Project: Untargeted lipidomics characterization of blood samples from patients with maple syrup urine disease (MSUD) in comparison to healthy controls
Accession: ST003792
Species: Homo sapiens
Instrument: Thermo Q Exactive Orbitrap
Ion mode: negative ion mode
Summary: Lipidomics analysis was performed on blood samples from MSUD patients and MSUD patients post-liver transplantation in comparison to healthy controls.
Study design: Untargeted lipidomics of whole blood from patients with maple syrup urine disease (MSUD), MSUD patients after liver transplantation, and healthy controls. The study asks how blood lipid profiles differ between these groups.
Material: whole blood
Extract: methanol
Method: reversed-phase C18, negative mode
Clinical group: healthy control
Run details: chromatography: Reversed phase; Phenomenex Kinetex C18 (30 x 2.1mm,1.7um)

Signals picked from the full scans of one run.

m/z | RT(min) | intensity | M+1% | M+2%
367.2159 | 1.88 | 2.3e4 | - | -
410.1618 | 1.88 | 2.0e4 | - | -
694.4310 | 1.88 | 1.8e4 | - | -
243.1601 | 1.88 | 1.2e4 | - | -
213.1855 | 1.88 | 2.6e5 | 13 | -
250.1448 | 1.88 | 5.3e4 | - | -
578.3103 | 1.88 | 3.9e4 | - | -
614.3311 | 1.88 | 3.7e4 | - | -
546.2841 | 1.88 | 3.5e4 | - | -
584.7851 | 1.88 | 2.6e4 | 67 | -
388.1582 | 1.88 | 2.2e4 | - | -
524.7633 | 1.88 | 1.9e4 | - | -
720.8314 | 1.88 | 1.8e4 | - | -
347.2593 | 1.90 | 2.3e5 | - | -
552.2953 | 1.90 | 1.1e5 | 27 | -
160.9344 | 1.90 | 9.1e4 | - | -
594.3417 | 1.90 | 4.6e4 | - | -
706.4299 | 1.90 | 4.2e4 | - | -
537.4160 | 1.90 | 2.8e4 | - | -
601.7870 | 1.90 | 2.6e4 | - | -
283.2580 | 1.90 | 2.0e4 | - | -
648.3882 | 1.90 | 1.6e4 | - | -
309.2802 | 1.90 | 1.5e4 | - | -
217.0390 | 1.90 | 1.3e4 | - | -
167.0704 | 1.90 | 1.2e4 | - | -
217.0714 | 1.90 | 9.8e3 | - | -
624.3158 | 1.91 | 2.5e5 | 32 | -
566.3100 | 1.91 | 1.6e5 | - | -
415.2632 | 1.91 | 9.0e4 | - | -
734.3893 | 1.91 | 6.6e4 | 45 | -
650.3323 | 1.91 | 3.6e4 | - | -
305.2157 | 1.91 | 3.4e4 | - | -
523.7561 | 1.91 | 2.5e4 | - | -
718.4307 | 1.91 | 1.8e4 | - | -
1048.5195 | 1.91 | 1.7e4 | - | -
355.2856 | 1.91 | 1.5e4 | - | -
267.1966 | 1.91 | 1.5e4 | - | -
298.2469 | 1.92 | 1.8e5 | - | -
275.2018 | 1.92 | 5.6e4 | - | -
495.2734 | 1.92 | 5.6e4 | - | -
580.2792 | 1.92 | 5.4e4 | - | -
437.3274 | 1.92 | 5.1e4 | 31 | -
714.3572 | 1.92 | 3.6e4 | - | -
666.3633 | 1.92 | 2.9e4 | - | -
634.7924 | 1.92 | 2.3e4 | 65 | -
712.8335 | 1.92 | 2.0e4 | - | -
634.3351 | 1.92 | 1.7e4 | - | -
255.2218 | 1.92 | 1.6e4 | - | -
301.1293 | 1.92 | 1.1e4 | - | -
570.3415 | 1.93 | 2.0e5 | 34 | -
701.3526 | 1.93 | 5.7e4 | - | -
477.3587 | 1.93 | 2.8e4 | - | -
650.3679 | 1.93 | 2.4e4 | - | -
538.3153 | 1.93 | 2.0e4 | - | -
475.3428 | 1.93 | 1.7e4 | - | -
172.1051 | 1.93 | 1.5e4 | - | -
392.2575 | 1.94 | 5.1e4 | - | -
720.4459 | 1.94 | 4.4e4 | 44 | -
664.3473 | 1.94 | 3.5e4 | - | -
403.1953 | 1.94 | 2.8e4 | - | -
808.4553 | 1.94 | 2.2e4 | - | -
490.3620 | 1.94 | 1.8e4 | - | -
425.3276 | 1.94 | 1.2e4 | - | -
515.6808 | 1.95 | 1.4e5 | 45 | -
503.7587 | 1.95 | 6.7e4 | 59 | -
1008.5243 | 1.95 | 5.2e4 | 57 | 23
904.5562 | 1.95 | 4.4e4 | 53 | -
588.7781 | 1.95 | 3.0e4 | - | -
627.2967 | 1.95 | 2.8e4 | - | -
560.2824 | 1.95 | 1.8e4 | - | -
669.3259 | 1.95 | 1.7e4 | - | -
597.2820 | 1.95 | 1.2e5 | 61 | -
751.4343 | 1.95 | 8.5e4 | 41 | -
606.3413 | 1.95 | 2.8e4 | - | -
605.2803 | 1.95 | 2.6e4 | - | -
309.2438 | 1.95 | 2.0e4 | - | -
676.3477 | 1.95 | 1.7e4 | - | -
215.1284 | 1.95 | 1.6e4 | - | -
239.1288 | 1.95 | 1.1e4 | - | -
482.3487 | 1.97 | 2.7e5 | 33 | -
597.3047 | 1.97 | 2.7e5 | 31 | -
337.2057 | 1.97 | 1.3e5 | 16 | -
592.3257 | 1.97 | 7.2e4 | - | -
485.3852 | 1.97 | 5.5e4 | - | -
468.2733 | 1.97 | 5.2e4 | - | -
483.2732 | 1.97 | 5.0e4 | - | -
601.2852 | 1.97 | 4.8e4 | - | -
544.2661 | 1.97 | 4.5e4 | - | -
422.3277 | 1.97 | 3.8e4 | - | -
941.4561 | 1.97 | 3.6e4 | - | -
760.4055 | 1.97 | 2.3e4 | - | -
522.2414 | 1.97 | 1.6e4 | - | -
251.2015 | 1.97 | 1.7e5 | 18 | -
611.2978 | 1.97 | 6.1e4 | 58 | -
536.2993 | 1.97 | 3.8e4 | - | -
762.4199 | 1.97 | 3.7e4 | - | -
330.2472 | 1.97 | 3.2e4 | - | -
662.3679 | 1.97 | 2.6e4 | - | -
438.3587 | 1.97 | 2.5e4 | - | -
281.2403 | 1.97 | 2.3e4 | - | -
596.7758 | 1.97 | 2.1e4 | - | -
664.3827 | 1.97 | 1.9e4 | - | -
480.2732 | 1.98 | 2.4e5 | 24 | -
283.2280 | 1.98 | 1.1e5 | - | -
285.2436 | 1.98 | 6.4e4 | - | -
652.3470 | 1.98 | 6.3e4 | 36 | -
602.7947 | 1.98 | 4.8e4 | - | -
632.3218 | 1.98 | 2.6e4 | - | -
358.2423 | 1.99 | 3.0e5 | 20 | -
494.2891 | 1.99 | 1.8e5 | 27 | -
347.2262 | 1.99 | 1.1e5 | - | -
307.1948 | 1.99 | 7.7e4 | - | -
583.3732 | 1.99 | 4.0e4 | - | -
518.3932 | 1.99 | 2.8e4 | - | -
810.5294 | 1.99 | 1.4e4 | - | -
325.2749 | 2.00 | 3.0e5 | 22 | -
415.2635 | 2.00 | 2.5e5 | 23 | -
478.2944 | 2.00 | 2.4e5 | 30 | -
408.2521 | 2.00 | 9.7e4 | 18 | -
466.2940 | 2.00 | 9.2e4 | - | -
550.3155 | 2.00 | 8.7e4 | - | -
429.2860 | 2.00 | 7.8e4 | 21 | -
482.2896 | 2.00 | 6.8e4 | - | -
483.3692 | 2.00 | 5.9e4 | - | -
410.2677 | 2.00 | 5.0e4 | - | -
678.3625 | 2.00 | 4.7e4 | - | -
574.2787 | 2.00 | 3.2e4 | 58 | -
445.2960 | 2.00 | 2.4e4 | - | -
1149.6034 | 2.00 | 2.3e4 | - | -
803.4918 | 2.00 | 1.9e4 | - | -
381.2318 | 2.01 | 1.3e5 | - | -
465.3587 | 2.01 | 1.2e5 | 35 | -
528.3090 | 2.01 | 1.1e5 | - | -
588.3303 | 2.01 | 7.2e4 | - | -
646.3361 | 2.01 | 6.5e4 | - | -
626.7952 | 2.01 | 6.0e4 | - | -
594.3415 | 2.01 | 5.8e4 | - | -
684.3507 | 2.01 | 5.3e4 | - | -
136.0573 | 2.01 | 4.1e4 | - | -
421.2031 | 2.01 | 4.1e4 | - | -
267.2330 | 2.01 | 2.7e4 | - | -
622.3362 | 2.01 | 2.5e4 | - | -
632.3567 | 2.01 | 2.5e4 | - | -
702.3610 | 2.01 | 2.4e4 | - | -
182.9878 | 2.01 | 2.3e4 | - | -
155.0702 | 2.01 | 2.1e4 | - | -
564.3307 | 2.02 | 2.1e5 | 31 | -
660.3503 | 2.02 | 1.7e5 | 34 | -
593.2875 | 2.02 | 1.4e5 | 56 | -
650.4045 | 2.02 | 1.4e5 | - | -
509.2888 | 2.02 | 1.3e5 | - | -
323.2592 | 2.02 | 1.2e5 | - | -
672.3522 | 2.02 | 7.1e4 | - | -
580.3268 | 2.02 | 6.5e4 | - | -
551.2992 | 2.02 | 5.4e4 | - | -
369.3011 | 2.02 | 3.7e4 | - | -
1043.6119 | 2.02 | 3.5e4 | - | -
553.4110 | 2.02 | 1.8e4 | - | -
129.0180 | 2.02 | 1.6e4 | - | -
900.5241 | 2.02 | 1.4e4 | - | -
666.3629 | 2.03 | 3.0e5 | 33 | -
510.2831 | 2.03 | 2.4e5 | 26 | -
594.2951 | 2.03 | 1.6e5 | 55 | -
925.4615 | 2.03 | 1.1e5 | 44 | -
425.2580 | 2.03 | 6.5e4 | - | -
454.2943 | 2.03 | 6.0e4 | - | -
610.2898 | 2.03 | 5.9e4 | 70 | -
451.3433 | 2.03 | 5.4e4 | - | -
620.3214 | 2.03 | 4.5e4 | - | -
572.3358 | 2.03 | 4.4e4 | - | -
532.3049 | 2.03 | 3.8e4 | - | -
606.7906 | 2.03 | 2.6e4 | - | -
566.2820 | 2.03 | 2.2e4 | - | -
351.2031 | 2.03 | 2.1e4 | - | -
832.4984 | 2.03 | 2.0e4 | - | -
197.1176 | 2.03 | 2.0e4 | - | -
131.0700 | 2.03 | 2.0e4 | - | -
225.1128 | 2.03 | 1.9e4 | - | -
894.4774 | 2.03 | 1.6e4 | - | -
572.7830 | 2.03 | 1.5e4 | - | -
165.0398 | 2.04 | 2.5e5 | - | -
618.7979 | 2.04 | 2.3e5 | 72 | -
417.2107 | 2.04 | 2.1e5 | 24 | -
1163.5810 | 2.04 | 1.8e5 | 66 | 41
598.2894 | 2.04 | 1.4e5 | 46 | -
149.0084 | 2.04 | 1.3e5 | - | -
391.2857 | 2.04 | 1.2e5 | - | -
506.2887 | 2.04 | 1.2e5 | 30 | -
520.3043 | 2.04 | 1.2e5 | - | -
239.2014 | 2.04 | 1.0e5 | - | -
1019.6109 | 2.04 | 1.0e5 | 41 | -
507.2727 | 2.04 | 7.2e4 | - | -
602.2941 | 2.04 | 7.1e4 | - | -
313.2386 | 2.04 | 7.0e4 | - | -
469.2837 | 2.04 | 4.8e4 | - | -
515.3739 | 2.04 | 4.4e4 | - | -
676.4193 | 2.04 | 4.3e4 | - | -
627.8017 | 2.04 | 4.1e4 | - | -
548.2994 | 2.04 | 4.0e4 | - | -
588.2757 | 2.04 | 3.7e4 | - | -
612.3047 | 2.04 | 3.4e4 | - | -
1238.6026 | 2.04 | 3.1e4 | - | -
385.2527 | 2.04 | 2.8e4 | - | -
306.0768 | 2.04 | 2.7e4 | - | -
367.2316 | 2.04 | 2.6e4 | - | -
635.7999 | 2.04 | 2.6e4 | - | -
902.5400 | 2.04 | 2.3e4 | - | -
397.2528 | 2.04 | 2.1e4 | - | -
156.9799 | 2.04 | 2.1e4 | - | -
653.3014 | 2.04 | 1.9e4 | - | -
211.0971 | 2.04 | 1.6e4 | - | -
1135.6259 | 2.05 | 1.6e5 | 56 | 32
590.7941 | 2.05 | 1.0e5 | 51 | -
1109.6103 | 2.05 | 8.0e4 | 70 | 60
339.2903 | 2.05 | 5.4e4 | - | -
600.2038 | 2.05 | 3.7e4 | - | -
554.2273 | 2.05 | 3.6e4 | - | -
417.3012 | 2.05 | 3.3e4 | - | -
387.0265 | 2.05 | 2.8e4 | - | -
1179.5754 | 2.05 | 2.5e4 | 69 | -
569.2876 | 2.05 | 2.4e4 | - | -
557.3328 | 2.05 | 1.8e4 | - | -
287.1502 | 2.05 | 1.8e4 | - | -
1133.6113 | 2.06 | 1.5e5 | 70 | -
953.4928 | 2.06 | 8.3e4 | 53 | -
485.3851 | 2.06 | 8.1e4 | - | -
558.2823 | 2.06 | 6.8e4 | - | -
485.2670 | 2.06 | 4.6e4 | - | -
299.2017 | 2.06 | 4.3e4 | - | -
895.4485 | 2.06 | 4.2e4 | - | -
576.3311 | 2.06 | 4.2e4 | - | -
159.9381 | 2.06 | 3.6e4 | - | -
856.4977 | 2.06 | 2.7e4 | - | -
609.7485 | 2.06 | 2.7e4 | - | -
538.3515 | 2.06 | 2.2e4 | - | -
690.3987 | 2.06 | 2.2e4 | - | -
620.3571 | 2.06 | 2.0e4 | - | -
603.3006 | 2.07 | 1.0e5 | 67 | -
441.2792 | 2.07 | 7.3e4 | - | -
277.1660 | 2.07 | 6.5e4 | - | -
608.3571 | 2.07 | 3.7e4 | - | -
305.0233 | 2.07 | 2.9e4 | - | -
285.2710 | 2.07 | 2.5e4 | - | -
806.4100 | 2.07 | 2.4e4 | - | -
1181.5890 | 2.07 | 2.1e4 | - | -
728.3773 | 2.07 | 2.1e4 | - | -
159.1016 | 2.07 | 1.9e4 | - | -
464.2781 | 2.08 | 2.1e5 | 23 | -
628.3621 | 2.08 | 1.5e5 | 33 | -
561.2900 | 2.08 | 1.2e5 | 70 | -
680.3786 | 2.08 | 1.1e5 | - | -
328.2313 | 2.08 | 7.5e4 | - | -
535.4004 | 2.08 | 6.5e4 | 41 | -
457.2963 | 2.08 | 6.2e4 | - | -
648.3523 | 2.08 | 5.3e4 | 43 | -
692.4145 | 2.08 | 3.7e4 | - | -
255.2190 | 2.08 | 2.7e4 | - | -
620.3028 | 2.08 | 2.1e4 | - | -
241.1444 | 2.08 | 2.0e4 | - | -
478.2952 | 2.09 | 1.9e5 | - | -
205.1591 | 2.09 | 1.8e5 | 18 | -
309.2049 | 2.09 | 1.3e5 | - | -
722.5347 | 2.09 | 1.0e5 | - | -
414.3589 | 2.09 | 9.1e4 | - | -
398.3274 | 2.09 | 8.9e4 | - | -
533.4062 | 2.09 | 3.6e4 | - | -
804.5025 | 2.09 | 2.9e4 | - | -
1107.5931 | 2.09 | 2.2e4 | - | -
157.0496 | 2.09 | 1.9e4 | - | -
315.1816 | 2.09 | 1.9e4 | - | -
143.0337 | 2.09 | 1.8e4 | - | -
415.3218 | 2.10 | 1.6e5 | - | -
395.2569 | 2.10 | 1.4e5 | - | -
489.3584 | 2.10 | 1.3e5 | 25 | -
393.2413 | 2.10 | 1.1e5 | - | -
384.2579 | 2.10 | 8.5e4 | - | -
293.2124 | 2.10 | 7.3e4 | - | -
351.2212 | 2.10 | 6.5e4 | - | -
453.3587 | 2.10 | 6.4e4 | - | -
443.3166 | 2.10 | 6.2e4 | - | -
1191.6138 | 2.10 | 5.1e4 | 51 | -
734.3882 | 2.10 | 4.8e4 | - | -
588.2961 | 2.10 | 2.8e4 | - | -
745.4671 | 2.10 | 2.6e4 | - | -
422.2675 | 2.11 | 1.3e5 | 25 | -
1119.6324 | 2.11 | 1.1e5 | 66 | -
535.3045 | 2.11 | 8.2e4 | - | -
690.4354 | 2.11 | 5.4e4 | - | -
682.3576 | 2.11 | 4.3e4 | - | -
447.3114 | 2.11 | 4.3e4 | - | -
609.2471 | 2.11 | 3.4e4 | - | -
461.3274 | 2.11 | 2.8e4 | - | -
718.3941 | 2.11 | 2.8e4 | - | -
507.3687 | 2.11 | 2.4e4 | - | -
511.4000 | 2.12 | 1.5e5 | 36 | -
321.2105 | 2.12 | 1.4e5 | - | -
1091.5605 | 2.12 | 1.3e5 | 68 | -
694.3943 | 2.12 | 1.1e5 | - | -
434.2674 | 2.12 | 9.2e4 | - | -
722.3879 | 2.12 | 4.6e4 | - | -
572.2818 | 2.12 | 4.1e4 | - | -
738.3832 | 2.12 | 3.5e4 | - | -
750.4189 | 2.12 | 3.3e4 | - | -
187.0603 | 2.12 | 2.5e4 | - | -
248.0799 | 2.12 | 2.4e4 | - | -
590.3466 | 2.12 | 2.1e4 | - | -
622.3721 | 2.13 | 1.7e5 | 30 | -
585.3631 | 2.13 | 1.0e5 | - | -
652.3465 | 2.13 | 8.9e4 | - | -
419.3168 | 2.13 | 6.5e4 | - | -
545.2765 | 2.13 | 6.5e4 | - | -
490.2931 | 2.13 | 6.3e4 | - | -
372.2577 | 2.13 | 6.2e4 | - | -
173.0445 | 2.13 | 6.2e4 | - | -
670.3578 | 2.13 | 5.4e4 | - | -
750.3829 | 2.13 | 5.2e4 | - | -
626.3305 | 2.13 | 4.7e4 | - | -
824.4716 | 2.13 | 3.4e4 | - | -
760.4037 | 2.13 | 3.4e4 | - | -
173.0809 | 2.13 | 3.4e4 | - | -
556.3269 | 2.14 | 2.0e5 | 41 | -
530.3017 | 2.14 | 1.9e5 | - | -
138.5874 | 2.14 | 1.6e5 | - | -
584.3562 | 2.14 | 1.4e5 | - | -
409.2361 | 2.14 | 1.3e5 | - | -
636.3870 | 2.14 | 1.2e5 | - | -
504.3104 | 2.14 | 1.1e5 | - | -
648.3876 | 2.14 | 9.6e4 | - | -
353.2158 | 2.14 | 8.6e4 | - | -
203.0918 | 2.14 | 6.8e4 | - | -
532.3004 | 2.14 | 6.2e4 | - | -
436.2832 | 2.14 | 5.2e4 | - | -
638.3298 | 2.14 | 4.3e4 | - | -
217.1076 | 2.14 | 4.1e4 | - | -
395.2466 | 2.14 | 4.1e4 | - | -
287.1136 | 2.14 | 3.5e4 | - | -
1075.6952 | 2.15 | 2.2e5 | - | -
652.3230 | 2.15 | 1.2e5 | - | -
573.2891 | 2.15 | 1.1e5 | 79 | -
678.3623 | 2.15 | 6.9e4 | - | -
928.4820 | 2.15 | 4.6e4 | - | -
778.4154 | 2.15 | 4.5e4 | - | -
301.1659 | 2.15 | 4.4e4 | - | -
219.0869 | 2.15 | 3.7e4 | - | -
670.3949 | 2.16 | 1.5e5 | - | -
424.3433 | 2.16 | 1.1e5 | - | -
517.3897 | 2.16 | 9.8e4 | 40 | -
1045.6474 | 2.16 | 9.2e4 | 63 | -
710.3894 | 2.16 | 7.2e4 | - | -
1117.5738 | 2.16 | 6.5e4 | 59 | -
606.2895 | 2.16 | 6.5e4 | - | -
145.0493 | 2.16 | 6.5e4 | - | -
712.4045 | 2.16 | 6.4e4 | - | -
538.2874 | 2.16 | 6.1e4 | - | -
606.3410 | 2.16 | 3.7e4 | - | -
159.0288 | 2.16 | 3.6e4 | - | -
567.7911 | 2.16 | 3.0e4 | - | -
473.2825 | 2.18 | 3.1e5 | - | -
697.3570 | 2.18 | 1.5e5 | 31 | -
594.3417 | 2.18 | 1.5e5 | - | -
1051.5651 | 2.18 | 1.3e5 | 92 | -
514.2441 | 2.18 | 1.2e5 | - | -
638.3689 | 2.18 | 1.2e5 | - | -
1077.5786 | 2.18 | 1.1e5 | 88 | -
930.4980 | 2.18 | 9.1e4 | 60 | -
158.9380 | 2.18 | 9.0e4 | - | -
136.8903 | 2.18 | 8.2e4 | - | -
933.5183 | 2.18 | 5.3e4 | - | -
199.0968 | 2.18 | 4.1e4 | - | -
271.1187 | 2.18 | 3.8e4 | - | -
748.4035 | 2.18 | 3.5e4 | - | -
482.2549 | 2.18 | 3.4e4 | - | -
150.0007 | 2.18 | 3.2e4 | - | -
522.2398 | 2.18 | 2.9e4 | - | -
652.3826 | 2.20 | 3.1e5 | 35 | -
1075.5650 | 2.20 | 1.3e5 | 54 | -
890.5748 | 2.20 | 1.3e5 | - | -
393.3011 | 2.20 | 1.1e5 | - | -
335.2203 | 2.20 | 9.5e4 | - | -
692.3777 | 2.20 | 7.4e4 | - | -
325.2747 | 2.20 | 6.2e4 | - | -
704.3790 | 2.20 | 5.5e4 | - | -
620.3566 | 2.20 | 4.9e4 | - | -
165.0182 | 2.20 | 3.2e4 | - | -
582.3415 | 2.21 | 2.8e5 | - | -
566.3462 | 2.21 | 2.4e5 | 25 | -
662.3664 | 2.21 | 1.5e5 | 33 | -
463.3429 | 2.21 | 1.4e5 | 43 | -
706.3937 | 2.21 | 1.3e5 | - | -
1146.7117 | 2.21 | 1.3e5 | 57 | -
634.3725 | 2.21 | 1.2e5 | - | -
439.3428 | 2.21 | 9.8e4 | - | -
509.3843 | 2.21 | 8.1e4 | - | -
259.1186 | 2.21 | 4.4e4 | - | -
708.4083 | 2.21 | 3.8e4 | - | -
267.2329 | 2.22 | 2.3e5 | - | -
598.3729 | 2.22 | 9.6e4 | - | -
600.4113 | 2.22 | 4.0e4 | - | -
472.2336 | 2.22 | 3.9e4 | - | -
696.4103 | 2.24 | 1.8e5 | - | -
